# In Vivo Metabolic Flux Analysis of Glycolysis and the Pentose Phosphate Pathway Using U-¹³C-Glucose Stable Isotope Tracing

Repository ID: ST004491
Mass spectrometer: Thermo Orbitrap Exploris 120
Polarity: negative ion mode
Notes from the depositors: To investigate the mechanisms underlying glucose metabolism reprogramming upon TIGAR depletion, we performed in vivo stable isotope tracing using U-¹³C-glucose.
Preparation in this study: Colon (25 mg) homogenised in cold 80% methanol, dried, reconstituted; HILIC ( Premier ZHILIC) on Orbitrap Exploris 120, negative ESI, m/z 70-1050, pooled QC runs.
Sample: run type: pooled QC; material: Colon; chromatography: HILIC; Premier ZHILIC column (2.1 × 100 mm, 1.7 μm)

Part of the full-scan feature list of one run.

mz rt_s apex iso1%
111.0200 35 5.8e4 -
87.0037 35 4.2e4 -
100.9461 35 2.7e4 -
74.0247 36 3.8e4 -
116.0718 36 2.9e4 -
130.0873 36 4.7e4 9
118.9269 37 1.9e5 -
85.0043 37 1.9e5 -
121.0407 37 1.8e5 8
84.9906 37 1.5e5 -
129.0921 37 1.1e5 -
145.0267 37 8.5e4 -
126.9050 37 8.0e4 -
99.9258 37 1.6e5 -
121.0156 37 1.1e5 -
101.0609 38 1.1e5 -
136.0264 38 5.6e4 5
125.0356 38 3.1e5 6
134.0472 38 2.4e5 -
95.0251 38 1.8e5 4
114.9493 38 8.7e4 -
88.0404 38 8.5e4 -
126.9051 38 8.4e4 -
111.0201 38 6.0e4 -
80.0016 38 1.6e5 -
99.9258 38 1.6e5 -
98.9490 38 1.3e5 -
135.9710 38 1.0e5 -
145.0268 38 9.3e4 -
94.9806 38 7.2e4 -
112.0153 38 6.5e4 -
118.9269 39 2.2e5 -
84.9906 39 1.7e5 -
135.8947 39 1.1e5 -
118.0159 39 9.3e4 -
104.0128 39 8.0e4 -
124.0074 39 4.2e4 -
132.9002 39 4.6e4 -
76.9700 39 3.1e4 -
95.0251 40 1.1e5 -
136.8917 40 2.9e5 -
85.0043 40 1.9e5 -
144.9918 40 5.7e4 -
100.9461 40 4.4e4 -
85.0043 41 1.8e5 -
71.0138 41 3.9e4 -
129.0921 41 9.9e4 9
85.0295 41 7.0e4 -
135.0299 41 3.5e4 -
114.9493 42 9.6e4 -
99.9258 42 1.7e5 -
119.0173 42 8.8e4 -
93.0458 42 4.3e4 8
105.9201 43 9.9e4 -
112.0153 43 5.9e4 -
103.9209 43 4.4e4 -
118.9269 43 2.4e5 -
145.0268 43 9.7e4 -
104.0128 43 7.7e4 -
87.0034 43 7.9e4 -
96.0091 43 3.9e4 -
76.9700 43 3.6e4 -
126.9052 44 1.1e5 -
119.0173 44 8.7e4 -
151.0513 44 6.3e4 9
100.9336 44 5.1e4 -
101.0244 44 4.5e4 -
74.0247 44 3.8e4 -
114.0197 44 3.4e4 -
137.0244 45 3.1e5 8
118.9269 45 2.5e5 -
84.9906 45 1.8e5 -
135.8947 45 1.6e5 -
71.0138 45 4.3e4 -
129.0557 45 1.3e5 -
121.0156 45 1.3e5 -
94.9806 45 8.5e4 -
101.0244 45 4.1e4 -
112.9993 46 4.7e4 -
130.0591 46 3.0e4 -
115.0765 47 1.1e5 -
121.0156 47 1.4e5 -
101.0608 47 1.4e5 -
114.9493 47 8.6e4 -
92.0128 47 5.3e4 -
93.0458 47 4.1e4 -
80.0016 48 1.8e5 -
85.0295 48 7.3e4 -
154.0635 48 2.9e4 -
155.0713 48 2.6e4 -
112.0240 48 2.2e5 -
135.8948 48 1.5e5 -
96.0091 48 6.0e4 8
96.0203 49 2.2e5 -
98.0248 49 6.4e4 -
101.0608 49 1.4e5 -
126.9050 50 1.9e5 -
123.0186 50 8.7e4 -
92.0254 50 6.5e4 -
155.0019 50 3.9e4 -
134.0234 50 3.4e4 -
130.0285 50 2.8e4 -
135.0424 50 3.2e5 5
112.0170 50 3.0e5 5
121.0155 50 2.6e5 7
145.0268 50 2.2e5 5
104.0128 50 1.8e5 -
144.0316 50 1.6e5 8
134.0108 50 1.1e5 -
120.0205 50 8.5e4 -
82.0285 50 7.0e4 -
106.0285 50 7.0e4 -
145.0870 50 6.9e4 -
122.0346 50 6.2e4 -
122.0233 50 4.2e4 -
151.0124 50 4.2e4 -
157.0393 50 4.1e4 -
78.9188 50 3.4e4 -
137.0106 50 3.1e4 -
155.0098 50 2.7e4 -
96.0203 50 3.2e5 3
84.9906 50 3.2e5 -
99.9258 50 2.4e5 -
136.0265 50 1.2e5 13
92.0128 50 1.2e5 -
79.0175 50 9.2e4 -
147.0186 50 8.7e4 -
149.0343 50 5.3e4 -
80.9168 50 4.6e4 -
74.0247 50 4.3e4 -
82.9541 50 3.4e4 -
100.9259 50 3.0e4 -
118.0159 51 2.1e5 -
85.0043 51 2.0e5 -
98.9490 51 1.7e5 -
108.0316 51 9.3e4 -
87.0034 51 9.1e4 -
112.9993 51 8.6e4 -
90.0097 51 7.1e4 -
103.0176 51 4.7e4 -
133.0393 51 4.4e4 -
107.0125 51 4.2e4 -
134.0345 51 3.9e4 -
94.0047 51 3.1e4 -
135.0425 51 2.9e5 5
115.0764 51 2.2e5 10
101.0608 51 1.8e5 -
109.0156 51 1.6e5 -
94.0240 51 4.3e4 -
126.0309 51 3.6e4 -
145.1233 51 2.7e4 -
82.0172 51 2.7e4 -
158.9010 52 1.2e5 -
155.9065 52 1.1e5 -
88.0404 52 7.4e4 -
145.0393 52 3.8e4 -
96.0203 53 2.3e5 -
99.9258 53 2.0e5 -
112.0152 53 8.5e4 -
101.0608 53 3.0e5 6
98.9490 53 1.6e5 -
120.0205 53 5.4e4 -
115.0765 53 2.2e5 -
85.0043 54 2.2e5 -
159.1026 54 7.7e4 -
132.9002 54 7.4e4 -
100.9461 54 6.8e4 -
113.0357 54 4.7e4 -
93.0458 54 4.0e4 -
74.0247 54 3.9e4 -
122.0346 55 3.5e4 -
99.9258 55 2.1e5 -
121.0156 55 1.5e5 -
88.0404 55 8.0e4 -
85.0295 55 6.9e4 -
98.0248 55 6.8e4 -
100.9336 55 6.1e4 -
93.0458 55 4.4e4 -
109.0408 55 3.1e4 -
118.9269 56 3.3e5 -
126.9050 56 1.8e5 -
135.8948 56 1.6e5 -
118.9327 56 9.7e4 -
152.9864 56 2.6e4 -
80.0016 56 2.0e5 -
98.9490 56 1.7e5 -
109.0156 56 1.0e5 -
117.9308 56 2.8e4 -
87.0034 56 8.2e4 -
118.0159 57 1.3e5 -
98.9490 57 1.7e5 -
116.9230 57 8.7e4 -
94.9806 57 8.6e4 -
88.0404 57 7.8e4 6
130.0874 57 5.2e4 -
105.0709 57 4.5e4 -
85.0043 58 1.9e5 -
101.0608 58 1.4e5 -
151.0401 58 1.0e5 9
135.8948 58 1.6e5 8
